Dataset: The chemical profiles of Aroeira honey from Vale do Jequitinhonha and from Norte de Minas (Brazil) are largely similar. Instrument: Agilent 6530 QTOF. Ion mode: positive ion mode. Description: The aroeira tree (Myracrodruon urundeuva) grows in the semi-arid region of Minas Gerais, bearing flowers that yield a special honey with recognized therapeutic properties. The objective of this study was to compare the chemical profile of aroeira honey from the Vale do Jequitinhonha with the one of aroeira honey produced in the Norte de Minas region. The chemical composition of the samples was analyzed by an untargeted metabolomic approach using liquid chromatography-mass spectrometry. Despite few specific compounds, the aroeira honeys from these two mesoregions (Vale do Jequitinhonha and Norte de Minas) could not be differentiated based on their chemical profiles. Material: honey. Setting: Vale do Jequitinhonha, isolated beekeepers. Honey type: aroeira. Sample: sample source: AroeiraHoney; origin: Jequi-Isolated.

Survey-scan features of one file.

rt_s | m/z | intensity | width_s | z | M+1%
159 | 184.097 | 1.2e3 | 5 | - | -
160 | 547.144 | 5.2e3 | 13 | 1 | 29
160 | 703.194 | 5.0e3 | 5 | 2 | 47
160 | 248.113 | 4.3e3 | 4 | - | -
160 | 280.094 | 4.2e3 | 3 | - | -
160 | 687.719 | 2.5e3 | 4 | - | -
160 | 901.211 | 2.4e3 | 5 | - | -
160 | 439.055 | 2.0e3 | 6 | - | -
160 | 1110.843 | 1.4e3 | 7 | - | -
160 | 1083.265 | 1.3e3 | 3 | - | -
160 | 196.096 | 1.1e3 | 3 | - | -
160 | 124.076 | 4.7e3 | 4 | - | -
160 | 288.110 | 2.4e3 | 5 | - | -
160 | 218.103 | 2.4e3 | 3 | - | -
160 | 613.163 | 1.9e3 | 5 | 2 | 58
160 | 526.153 | 1.6e3 | 7 | - | -
160 | 540.226 | 1.2e3 | 8 | - | -
160 | 243.018 | 1.2e3 | 3 | - | -
160 | 283.040 | 1.2e3 | 4 | - | -
161 | 349.071 | 5.4e3 | 23 | - | -
161 | 439.142 | 5.3e3 | 4 | - | -
161 | 205.082 | 4.8e3 | 5 | - | -
161 | 263.060 | 4.1e3 | 14 | - | -
161 | 111.053 | 3.8e3 | 3 | - | -
161 | 277.050 | 2.8e3 | 20 | - | -
161 | 273.104 | 2.4e3 | 4 | - | -
161 | 358.150 | 2.2e3 | 4 | - | -
161 | 287.123 | 2.1e3 | 5 | - | -
161 | 170.080 | 1.8e3 | 5 | - | -
161 | 356.146 | 1.8e3 | 3 | - | -
161 | 345.102 | 1.7e3 | 5 | - | -
161 | 306.116 | 1.7e3 | 6 | - | -
161 | 392.156 | 1.4e3 | 3 | - | -
161 | 186.075 | 1.3e3 | 5 | - | -
161 | 469.063 | 1.1e3 | 8 | - | -
161 | 261.029 | 4.0e3 | 10 | - | -
161 | 739.158 | 3.9e3 | 7 | 1 | 34
161 | 382.136 | 3.6e3 | 3 | - | -
161 | 342.142 | 3.5e3 | 8 | - | -
161 | 291.039 | 3.0e3 | 20 | - | -
161 | 394.171 | 2.6e3 | 4 | - | -
161 | 305.135 | 2.4e3 | 5 | - | -
161 | 286.130 | 2.4e3 | 3 | - | -
161 | 241.029 | 2.3e3 | 15 | - | -
161 | 246.133 | 2.2e3 | 5 | - | -
161 | 761.228 | 1.9e3 | 3 | - | -
161 | 428.120 | 1.8e3 | 4 | - | -
161 | 444.626 | 1.7e3 | 7 | - | -
161 | 376.160 | 1.6e3 | 14 | - | -
161 | 241.944 | 1.5e3 | 13 | - | -
161 | 228.122 | 1.4e3 | 4 | - | -
161 | 288.142 | 1.4e3 | 4 | - | -
161 | 153.055 | 1.4e3 | 3 | - | -
161 | 161.060 | 1.3e3 | 7 | - | -
161 | 549.093 | 1.3e3 | 12 | - | -
161 | 688.215 | 1.3e3 | 3 | - | -
161 | 364.157 | 1.3e3 | 5 | - | -
161 | 615.181 | 1.2e3 | 6 | - | -
162 | 397.042 | 4.3e3 | 9 | 1 | 20
162 | 326.135 | 4.1e3 | 3 | - | -
162 | 370.084 | 3.8e3 | 6 | - | -
162 | 143.081 | 3.8e3 | 3 | - | -
162 | 396.186 | 3.2e3 | 6 | - | -
162 | 264.144 | 3.1e3 | 3 | - | -
162 | 289.001 | 2.8e3 | 11 | - | -
162 | 245.052 | 2.8e3 | 8 | - | -
162 | 337.022 | 2.6e3 | 15 | - | -
162 | 183.046 | 2.5e3 | 11 | - | -
162 | 295.011 | 2.4e3 | 19 | - | -
162 | 306.153 | 2.4e3 | 4 | - | -
162 | 517.162 | 2.1e3 | 11 | - | -
162 | 198.110 | 1.7e3 | 7 | - | -
162 | 577.108 | 1.6e3 | 7 | - | -
162 | 407.104 | 1.5e3 | 7 | - | -
162 | 347.148 | 1.4e3 | 3 | - | -
162 | 657.073 | 1.3e3 | 5 | - | -
162 | 622.669 | 1.3e3 | 4 | 2 | 71
162 | 244.115 | 1.2e3 | 8 | - | -
162 | 204.121 | 1.1e3 | 8 | - | -
162 | 107.049 | 1.1e3 | 8 | - | -
162 | 264.074 | 5.1e3 | 6 | - | -
162 | 274.129 | 4.4e3 | 4 | - | -
162 | 146.117 | 4.3e3 | 2 | - | -
162 | 533.152 | 3.9e3 | 5 | 2 | 56
162 | 579.101 | 3.7e3 | 7 | 1 | 26
162 | 293.171 | 2.5e3 | 3 | - | -
162 | 379.174 | 2.5e3 | 5 | - | -
162 | 188.092 | 2.2e3 | 20 | - | -
162 | 156.102 | 1.9e3 | 3 | - | -
162 | 525.656 | 1.9e3 | 8 | - | -
162 | 200.127 | 1.9e3 | 7 | - | -
162 | 318.153 | 1.6e3 | 8 | - | -
162 | 649.128 | 1.5e3 | 7 | - | -
162 | 558.089 | 1.4e3 | 6 | - | -
162 | 336.164 | 1.3e3 | 17 | - | -
162 | 122.096 | 1.2e3 | 6 | - | -
162 | 198.084 | 1.1e3 | 4 | - | -
163 | 502.153 | 3.9e3 | 3 | - | -
163 | 247.040 | 3.5e3 | 20 | - | -
163 | 331.061 | 2.9e3 | 17 | - | -
163 | 433.020 | 2.8e3 | 18 | - | -
163 | 664.204 | 2.7e3 | 3 | - | -
163 | 136.039 | 2.5e3 | 3 | - | -
163 | 364.094 | 2.2e3 | 7 | - | -
163 | 346.107 | 2.0e3 | 4 | - | -
163 | 355.107 | 2.0e3 | 7 | - | -
163 | 171.022 | 1.6e3 | 12 | - | -
163 | 110.033 | 1.5e3 | 3 | - | -
163 | 152.068 | 1.5e3 | 4 | - | -
163 | 641.097 | 1.4e3 | 13 | - | -
163 | 143.019 | 4.9e3 | 26 | - | -
163 | 121.050 | 1.7e3 | 6 | - | -
163 | 125.047 | 1.7e3 | 8 | - | -
163 | 283.040 | 1.7e3 | 12 | - | -
163 | 495.018 | 1.6e3 | 12 | - | -
163 | 217.124 | 1.5e3 | 11 | - | -
163 | 301.050 | 1.5e3 | 19 | - | -
163 | 369.030 | 1.4e3 | 7 | - | -
163 | 196.096 | 1.2e3 | 5 | - | -
163 | 273.030 | 1.2e3 | 9 | - | -
164 | 379.032 | 2.2e3 | 10 | - | -
164 | 229.029 | 2.1e3 | 17 | - | -
164 | 289.051 | 1.9e3 | 10 | - | -
164 | 723.183 | 1.7e3 | 6 | - | -
164 | 387.038 | 1.6e3 | 7 | - | -
164 | 265.050 | 1.5e3 | 6 | - | -
164 | 129.053 | 1.5e3 | 8 | - | -
164 | 201.045 | 1.4e3 | 5 | - | -
164 | 264.575 | 1.4e3 | 6 | - | -
164 | 425.110 | 1.3e3 | 7 | - | -
164 | 369.076 | 1.2e3 | 17 | - | -
164 | 198.969 | 4.5e3 | 19 | - | -
164 | 234.990 | 4.2e3 | 22 | - | -
164 | 169.008 | 4.0e3 | 27 | - | -
164 | 152.986 | 3.1e3 | 25 | - | -
164 | 759.161 | 2.6e3 | 9 | - | -
164 | 137.017 | 2.0e3 | 3 | - | -
164 | 243.015 | 2.0e3 | 10 | - | -
164 | 205.030 | 1.7e3 | 12 | - | -
164 | 309.017 | 1.5e3 | 6 | - | -
164 | 441.092 | 1.2e3 | 10 | - | -
165 | 174.969 | 5.2e3 | 21 | - | -
165 | 307.012 | 3.9e3 | 11 | - | -
165 | 124.992 | 3.2e3 | 22 | - | -
165 | 222.099 | 1.7e3 | 5 | - | -
165 | 152.024 | 1.5e3 | 21 | - | -
165 | 207.029 | 1.4e3 | 8 | - | -
165 | 225.035 | 1.1e3 | 5 | - | -
165 | 201.007 | 5.4e3 | 22 | - | -
165 | 187.018 | 3.7e3 | 28 | - | -
165 | 219.018 | 3.3e3 | 31 | - | -
165 | 167.024 | 2.9e3 | 23 | - | -
165 | 140.986 | 2.4e3 | 24 | - | -
165 | 597.109 | 2.3e3 | 16 | - | -
165 | 274.090 | 1.9e3 | 4 | - | -
165 | 175.020 | 1.7e3 | 7 | - | -
165 | 709.208 | 1.5e3 | 5 | - | -
165 | 211.018 | 1.5e3 | 16 | - | -
165 | 283.037 | 1.5e3 | 5 | - | -
165 | 136.043 | 1.5e3 | 3 | - | -
165 | 215.111 | 1.4e3 | 8 | - | -
165 | 198.047 | 1.2e3 | 3 | - | -
165 | 921.216 | 1.2e3 | 6 | - | -
166 | 126.948 | 4.9e3 | 27 | - | -
166 | 182.997 | 4.2e3 | 17 | - | -
166 | 191.541 | 3.3e3 | 13 | - | -
166 | 182.536 | 1.9e3 | 5 | - | -
166 | 417.047 | 1.5e3 | 24 | - | -
166 | 479.045 | 1.3e3 | 6 | - | -
166 | 156.022 | 1.9e3 | 9 | - | -
166 | 110.012 | 1.7e3 | 6 | - | -
166 | 114.997 | 1.6e3 | 29 | - | -
166 | 140.963 | 1.4e3 | 13 | - | -
166 | 288.145 | 1.3e3 | 9 | - | -
166 | 761.158 | 1.2e3 | 8 | - | -
166 | 188.969 | 1.2e3 | 9 | - | -
166 | 116.977 | 1.2e3 | 4 | - | -
167 | 113.023 | 1.4e3 | 21 | - | -
167 | 101.023 | 1.3e3 | 14 | - | -
167 | 286.092 | 3.0e3 | 17 | - | -
167 | 146.023 | 2.9e3 | 8 | - | -
167 | 319.149 | 1.9e3 | 14 | - | -
167 | 435.015 | 1.4e3 | 7 | - | -
167 | 149.059 | 1.3e3 | 8 | - | -
167 | 112.993 | 1.2e3 | 12 | - | -
168 | 230.101 | 2.3e3 | 6 | - | -
168 | 608.189 | 2.1e3 | 4 | - | -
168 | 215.551 | 1.9e3 | 6 | - | -
168 | 156.958 | 1.7e3 | 5 | - | -
168 | 228.977 | 1.4e3 | 7 | - | -
168 | 293.069 | 1.3e3 | 7 | - | -
168 | 280.131 | 2.0e3 | 6 | - | -
168 | 445.112 | 2.0e3 | 5 | - | -
168 | 198.088 | 1.9e3 | 10 | - | -
168 | 101.007 | 1.9e3 | 20 | - | -
168 | 300.979 | 1.9e3 | 6 | - | -
168 | 131.017 | 1.9e3 | 7 | - | -
168 | 577.149 | 1.8e3 | 8 | - | -
168 | 337.160 | 1.6e3 | 7 | - | -
168 | 176.034 | 1.4e3 | 5 | - | -
169 | 125.021 | 4.9e3 | 8 | - | -
169 | 161.029 | 2.9e3 | 13 | - | -
169 | 204.980 | 2.2e3 | 5 | - | -
169 | 253.072 | 1.9e3 | 5 | - | -
169 | 129.055 | 1.7e3 | 8 | - | -
169 | 325.071 | 1.5e3 | 12 | - | -
169 | 577.155 | 1.3e3 | 5 | - | -
169 | 351.119 | 1.2e3 | 5 | - | -
169 | 197.038 | 1.1e3 | 3 | - | -
169 | 230.055 | 5.6e3 | 4 | 2 | 18
169 | 185.039 | 4.9e3 | 14 | - | -
169 | 415.103 | 3.8e3 | 7 | - | -
169 | 173.029 | 3.5e3 | 13 | - | -
169 | 465.068 | 2.9e3 | 6 | - | -
169 | 309.050 | 2.7e3 | 8 | - | -
169 | 321.050 | 2.3e3 | 16 | - | -
169 | 627.121 | 2.1e3 | 5 | - | -
169 | 422.165 | 2.1e3 | 10 | - | -
169 | 475.074 | 1.9e3 | 4 | - | -
169 | 197.041 | 1.7e3 | 3 | - | -
169 | 157.049 | 1.6e3 | 11 | - | -
169 | 273.107 | 1.5e3 | 8 | - | -
169 | 427.073 | 1.3e3 | 6 | - | -
169 | 293.073 | 1.2e3 | 4 | - | -
170 | 145.009 | 3.1e3 | 26 | - | -
170 | 265.002 | 3.0e3 | 6 | - | -
170 | 397.092 | 3.0e3 | 7 | - | -
170 | 170.034 | 2.8e3 | 8 | - | -
170 | 411.092 | 1.7e3 | 8 | - | -
170 | 198.051 | 1.6e3 | 5 | - | -
170 | 495.080 | 1.2e3 | 5 | - | -
170 | 386.097 | 1.2e3 | 12 | - | -
170 | 369.030 | 1.1e3 | 7 | - | -
170 | 319.100 | 5.0e3 | 19 | - | -
170 | 128.986 | 3.6e3 | 7 | - | -
170 | 307.061 | 3.5e3 | 8 | - | -
170 | 287.072 | 3.2e3 | 10 | - | -
170 | 249.032 | 2.7e3 | 8 | - | -
170 | 351.084 | 1.7e3 | 7 | - | -
170 | 467.068 | 1.2e3 | 5 | - | -
171 | 325.022 | 2.7e3 | 7 | - | -
171 | 295.062 | 2.6e3 | 9 | - | -
171 | 126.970 | 1.7e3 | 26 | - | -
171 | 103.039 | 1.5e3 | 11 | - | -
171 | 280.098 | 1.3e3 | 4 | - | -
171 | 321.115 | 4.9e3 | 15 | - | -
171 | 381.135 | 3.5e3 | 21 | - | -
171 | 390.139 | 1.8e3 | 6 | - | -
171 | 247.077 | 1.7e3 | 5 | - | -
171 | 295.032 | 1.4e3 | 5 | - | -
171 | 189.043 | 1.4e3 | 7 | - | -
172 | 110.048 | 4.7e3 | 11 | - | -
172 | 265.022 | 2.5e3 | 5 | - | -
172 | 199.037 | 2.1e3 | 2 | - | -
172 | 230.103 | 1.6e3 | 9 | - | -
172 | 289.001 | 1.6e3 | 9 | - | -
172 | 231.017 | 1.4e3 | 7 | - | -
172 | 212.925 | 1.3e3 | 20 | - | -
172 | 176.968 | 1.3e3 | 10 | - | -
172 | 155.953 | 1.2e3 | 5 | - | -
172 | 361.082 | 3.8e3 | 7 | - | -
172 | 296.126 | 2.9e3 | 8 | - | -
172 | 128.962 | 1.4e3 | 4 | - | -
172 | 361.163 | 1.1e3 | 4 | - | -
173 | 541.174 | 4.8e3 | 11 | 1 | 27
173 | 122.096 | 2.7e3 | 3 | - | -
173 | 133.050 | 2.5e3 | 9 | - | -
173 | 276.145 | 1.7e3 | 23 | - | -
173 | 142.994 | 1.4e3 | 10 | - | -
173 | 332.965 | 1.4e3 | 14 | - | -
174 | 106.065 | 5.5e3 | 4 | - | -
174 | 280.064 | 3.4e3 | 6 | - | -
174 | 212.055 | 1.7e3 | 6 | - | -
174 | 273.069 | 1.5e3 | 5 | - | -
174 | 479.046 | 1.3e3 | 11 | - | -
174 | 158.082 | 3.8e3 | 16 | - | -
174 | 203.093 | 2.5e3 | 6 | - | -
174 | 121.029 | 2.4e3 | 11 | - | -
174 | 358.135 | 1.8e3 | 3 | - | -
174 | 143.085 | 1.5e3 | 5 | - | -
174 | 257.061 | 1.5e3 | 6 | - | -
175 | 302.145 | 2.8e3 | 12 | - | -
175 | 437.128 | 2.4e3 | 6 | - | -
175 | 511.161 | 2.1e3 | 11 | - | -
175 | 289.137 | 1.5e3 | 5 | - | -
175 | 595.091 | 1.3e3 | 5 | - | -
175 | 307.059 | 1.3e3 | 10 | - | -
175 | 248.111 | 1.1e3 | 6 | - | -
175 | 333.079 | 3.8e3 | 6 | - | -
175 | 437.056 | 2.6e3 | 21 | - | -
175 | 313.101 | 2.5e3 | 6 | - | -
175 | 421.131 | 1.2e3 | 5 | - | -
175 | 289.143 | 1.1e3 | 4 | - | -
175 | 100.934 | 1.1e3 | 13 | - | -
176 | 279.040 | 2.5e3 | 17 | - | -
176 | 252.956 | 1.8e3 | 31 | - | -
176 | 276.077 | 2.1e3 | 21 | - | -
176 | 399.083 | 1.7e3 | 24 | - | -
176 | 303.068 | 1.7e3 | 10 | - | -
176 | 289.054 | 1.7e3 | 4 | - | -
176 | 241.030 | 1.6e3 | 12 | - | -
176 | 205.060 | 1.6e3 | 10 | - | -
176 | 304.103 | 1.2e3 | 12 | - | -
177 | 114.948 | 4.5e3 | 26 | - | -
177 | 451.031 | 2.7e3 | 19 | - | -
177 | 280.138 | 2.5e3 | 6 | - | -
177 | 114.058 | 1.3e3 | 10 | - | -
177 | 348.165 | 1.2e3 | 7 | - | -
177 | 280.997 | 1.2e3 | 6 | - | -
177 | 180.067 | 3.1e3 | 5 | - | -
177 | 217.119 | 2.7e3 | 9 | - | -
177 | 200.092 | 2.5e3 | 9 | - | -
177 | 272.964 | 2.0e3 | 25 | - | -
177 | 346.080 | 1.3e3 | 4 | - | -
177 | 289.049 | 1.2e3 | 6 | - | -
177 | 123.044 | 1.2e3 | 17 | - | -
178 | 259.081 | 3.0e3 | 7 | - | -
178 | 451.142 | 2.1e3 | 23 | - | -
178 | 130.050 | 2.0e3 | 9 | - | -
178 | 249.037 | 1.9e3 | 6 | - | -
178 | 398.202 | 1.4e3 | 7 | - | -
178 | 414.271 | 1.4e3 | 16 | - | -
178 | 382.145 | 1.3e3 | 7 | - | -
178 | 205.030 | 1.3e3 | 10 | - | -
178 | 543.137 | 1.2e3 | 7 | - | -
178 | 265.052 | 1.2e3 | 5 | - | -
178 | 318.151 | 1.1e3 | 6 | - | -
178 | 497.058 | 2.8e3 | 23 | - | -
178 | 433.017 | 1.6e3 | 4 | - | -
178 | 276.142 | 1.1e3 | 4 | - | -
179 | 270.967 | 5.1e3 | 30 | 1 | 18
179 | 126.055 | 5.0e3 | 8 | - | -
179 | 154.087 | 4.6e3 | 9 | - | -
179 | 296.123 | 2.9e3 | 7 | - | -
179 | 287.075 | 2.8e3 | 15 | - | -
179 | 158.117 | 2.2e3 | 5 | - | -
179 | 322.148 | 1.4e3 | 13 | - | -
179 | 273.109 | 1.3e3 | 4 | - | -
179 | 231.020 | 1.3e3 | 7 | - | -
179 | 441.298 | 1.1e3 | 5 | 2 | 84
179 | 247.079 | 3.3e3 | 5 | - | -
179 | 277.000 | 1.9e3 | 7 | - | -
180 | 217.117 | 2.5e3 | 5 | - | -
180 | 168.958 | 1.7e3 | 25 | - | -
180 | 244.941 | 1.7e3 | 33 | - | -
180 | 189.011 | 1.5e3 | 10 | - | -
180 | 118.919 | 1.3e3 | 4 | - | -
180 | 137.018 | 1.2e3 | 8 | - | -
180 | 277.086 | 1.9e3 | 8 | - | -
180 | 140.962 | 1.7e3 | 9 | - | -
180 | 173.032 | 1.5e3 | 3 | - | -
180 | 460.202 | 1.4e3 | 6 | - | -
180 | 119.088 | 1.3e3 | 19 | - | -
180 | 346.149 | 1.3e3 | 11 | - | -
180 | 510.152 | 1.2e3 | 15 | - | -
180 | 144.983 | 1.1e3 | 7 | - | -
181 | 233.033 | 2.3e3 | 4 | - | -
181 | 150.078 | 1.7e3 | 6 | - | -
181 | 249.041 | 1.6e3 | 3 | - | -
181 | 301.015 | 1.4e3 | 5 | - | -
181 | 449.072 | 1.3e3 | 9 | - | -
181 | 223.063 | 1.2e3 | 17 | - | -
181 | 129.004 | 1.1e3 | 6 | - | -
181 | 130.993 | 2.2e3 | 26 | - | -
181 | 333.117 | 1.6e3 | 5 | - | -
181 | 497.151 | 1.5e3 | 4 | - | -
181 | 171.022 | 1.3e3 | 5 | - | -
181 | 161.024 | 1.2e3 | 8 | - | -
182 | 290.160 | 3.5e3 | 8 | - | -
182 | 258.133 | 2.0e3 | 14 | - | -
182 | 361.110 | 1.9e3 | 12 | - | -
182 | 171.113 | 1.5e3 | 9 | - | -
182 | 298.114 | 4.0e3 | 4 | - | -
182 | 316.995 | 2.5e3 | 32 | - | -
182 | 219.046 | 1.2e3 | 6 | - | -
182 | 180.976 | 1.2e3 | 14 | - | -
183 | 146.090 | 5.1e3 | 4 | - | -
183 | 274.133 | 1.5e3 | 7 | - | -
184 | 128.951 | 2.1e3 | 12 | - | -
184 | 497.146 | 1.4e3 | 7 | - | -
184 | 144.066 | 5.0e3 | 4 | - | -
184 | 377.105 | 3.4e3 | 6 | - | -
184 | 112.076 | 3.2e3 | 27 | - | -
184 | 318.155 | 1.8e3 | 8 | - | -
184 | 332.968 | 1.6e3 | 17 | - | -
184 | 249.045 | 1.6e3 | 4 | - | -
184 | 118.920 | 1.5e3 | 5 | - | -
184 | 303.072 | 1.5e3 | 5 | - | -
184 | 205.060 | 1.4e3 | 13 | - | -
184 | 202.106 | 1.2e3 | 17 | - | -
184 | 136.990 | 1.2e3 | 5 | - | -
185 | 261.096 | 4.7e3 | 4 | - | -
185 | 113.965 | 1.5e3 | 4 | - | -
185 | 302.084 | 1.3e3 | 2 | - | -
186 | 393.100 | 3.3e3 | 23 | 1 | 24
186 | 121.028 | 3.5e3 | 5 | - | -
186 | 114.056 | 3.1e3 | 5 | - | -
186 | 255.269 | 1.8e3 | 3 | - | -
186 | 122.966 | 1.5e3 | 4 | - | -
186 | 394.171 | 1.3e3 | 14 | - | -
